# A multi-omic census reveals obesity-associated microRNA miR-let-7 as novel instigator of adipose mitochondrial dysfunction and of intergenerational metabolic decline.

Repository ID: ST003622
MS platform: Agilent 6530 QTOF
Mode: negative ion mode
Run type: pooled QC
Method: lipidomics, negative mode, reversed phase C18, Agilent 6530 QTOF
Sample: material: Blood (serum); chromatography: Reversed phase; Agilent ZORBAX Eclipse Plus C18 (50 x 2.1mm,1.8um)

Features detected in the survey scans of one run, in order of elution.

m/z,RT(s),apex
101.021,833,1.8e3
212.098,833,1.2e3
604.999,834,2.2e3
142.120,834,1.4e3
629.018,834,1.3e3
531.020,834,1.5e3
594.981,834,1.2e3
410.319,834,1.1e3
1067.012,834,1.1e3
435.170,834,1.1e3
179.062,835,1.5e3
1061.006,835,1.2e3
373.205,835,1.1e3
367.025,835,1.1e3
308.005,835,1.8e3
209.007,835,1.6e3
359.188,835,1.3e3
382.133,835,1.3e3
261.137,835,1.3e3
101.001,836,2.4e3
423.122,836,1.3e3
560.993,836,1.2e3
1024.031,836,1.1e3
1101.004,836,1.6e3
404.996,836,1.3e3
308.001,837,2.2e3
620.028,837,1.5e3
195.086,837,1.2e3
363.252,837,1.1e3
793.018,837,1.4e3
198.044,837,1.3e3
225.028,838,2.1e3
241.093,838,1.5e3
695.013,838,1.9e3
221.003,838,1.2e3
624.978,838,1.1e3
400.146,838,1.1e3
241.097,839,1.5e3
465.017,839,1.3e3
650.016,839,1.1e3
189.090,839,1.1e3
505.000,839,2.1e3
271.088,839,2.0e3
202.035,839,1.3e3
367.034,839,1.1e3
212.102,840,1.2e3
464.133,840,1.4e3
774.000,840,1.2e3
814.996,841,1.4e3
142.119,841,1.4e3
1003.031,841,1.3e3
445.987,841,1.2e3
394.980,841,1.2e3
322.988,841,1.2e3
520.910,841,2.4e3
358.998,841,2.4e3
792.862,841,2.1e3
656.888,841,1.5e3
146.972,841,1.5e3
449.020,841,1.3e3
303.005,841,1.3e3
560.990,841,1.2e3
301.008,842,1.9e3
233.035,842,1.9e3
203.036,842,1.8e3
1040.027,842,1.5e3
1080.987,842,1.4e3
702.031,842,1.4e3
337.235,842,1.2e3
265.152,843,1.6e3
611.003,843,2.8e3
308.005,843,2.0e3
695.011,843,1.4e3
327.115,843,1.4e3
289.020,843,1.3e3
179.065,843,1.1e3
529.009,844,2.8e3
209.007,844,1.8e3
139.009,844,1.4e3
170.010,844,1.3e3
363.139,844,1.1e3
299.147,844,1.1e3
882.016,844,1.1e3
195.083,844,1.2e3
239.001,845,1.5e3
169.062,845,1.3e3
896.999,845,1.4e3
389.293,845,1.3e3
270.092,845,1.3e3
370.015,845,1.3e3
422.992,845,1.2e3
401.129,845,1.2e3
456.025,845,1.1e3
101.043,845,1.1e3
212.104,846,1.2e3
276.995,846,2.7e3
449.027,846,1.5e3
94.984,846,1.3e3
400.150,846,1.1e3
146.969,847,1.5e3
538.027,847,1.3e3
394.983,847,1.1e3
693.008,848,2.5e3
301.010,848,1.5e3
547.020,848,1.3e3
410.316,848,1.3e3
367.036,848,1.2e3
1116.976,848,1.1e3
202.034,848,1.1e3
322.994,848,1.1e3
325.188,849,1.2e3
1126.047,849,1.1e3
169.068,849,1.1e3
456.999,849,1.6e3
221.005,849,1.2e3
285.033,849,1.2e3
1031.012,849,1.1e3
352.217,850,1.4e3
963.033,850,1.3e3
139.012,850,1.2e3
483.134,850,1.2e3
545.201,850,1.1e3
464.136,851,1.5e3
827.032,851,1.4e3
198.050,851,1.2e3
182.991,851,1.1e3
449.019,851,1.4e3
363.250,851,1.2e3
856.006,851,1.1e3
352.214,852,1.6e3
142.119,852,1.4e3
370.012,852,1.3e3
373.205,852,1.2e3
241.094,852,1.3e3
774.006,852,1.3e3
174.005,852,1.1e3
221.003,853,1.2e3
363.987,853,1.2e3
422.132,853,1.5e3
203.103,853,1.1e3
288.995,854,1.4e3
170.011,854,1.3e3
580.027,854,1.1e3
113.074,855,2.8e3
620.027,855,1.3e3
1080.992,855,1.2e3
155.032,855,1.6e3
642.997,855,1.3e3
448.032,855,1.2e3
359.186,855,1.1e3
370.019,855,1.1e3
225.028,856,2.4e3
239.001,856,1.4e3
367.027,856,1.1e3
352.218,857,1.5e3
568.995,857,1.5e3
814.999,857,1.4e3
702.029,857,1.3e3
219.005,857,1.2e3
650.015,857,1.2e3
270.089,858,1.2e3
568.016,858,1.2e3
449.023,859,1.4e3
410.313,859,1.3e3
322.990,859,1.3e3
311.168,859,1.8e3
155.029,859,1.5e3
449.030,859,1.4e3
303.004,859,1.2e3
1176.993,859,1.2e3
169.060,859,1.1e3
538.033,859,1.1e3
356.970,859,1.1e3
529.006,860,2.8e3
423.128,860,1.3e3
1126.050,860,1.1e3
613.017,860,1.8e3
1080.983,860,1.3e3
289.020,860,1.3e3
233.033,860,1.2e3
676.995,861,1.1e3
994.972,861,1.1e3
673.023,861,1.1e3
327.113,861,1.1e3
253.032,861,1.8e3
373.202,861,1.3e3
363.139,861,1.2e3
359.190,861,1.1e3
261.137,861,1.1e3
755.020,861,1.1e3
827.030,862,1.3e3
382.135,863,1.4e3
1029.025,863,1.3e3
370.016,863,1.2e3
288.997,863,1.5e3
538.027,863,1.1e3
363.991,864,1.2e3
212.100,864,1.2e3
363.249,864,1.1e3
1167.029,864,1.1e3
174.004,864,1.1e3
301.011,865,1.4e3
309.177,865,1.2e3
374.998,865,1.1e3
322.986,866,1.3e3
212.105,866,1.2e3
702.033,866,1.4e3
827.038,866,1.3e3
538.031,866,1.2e3
480.987,866,1.1e3
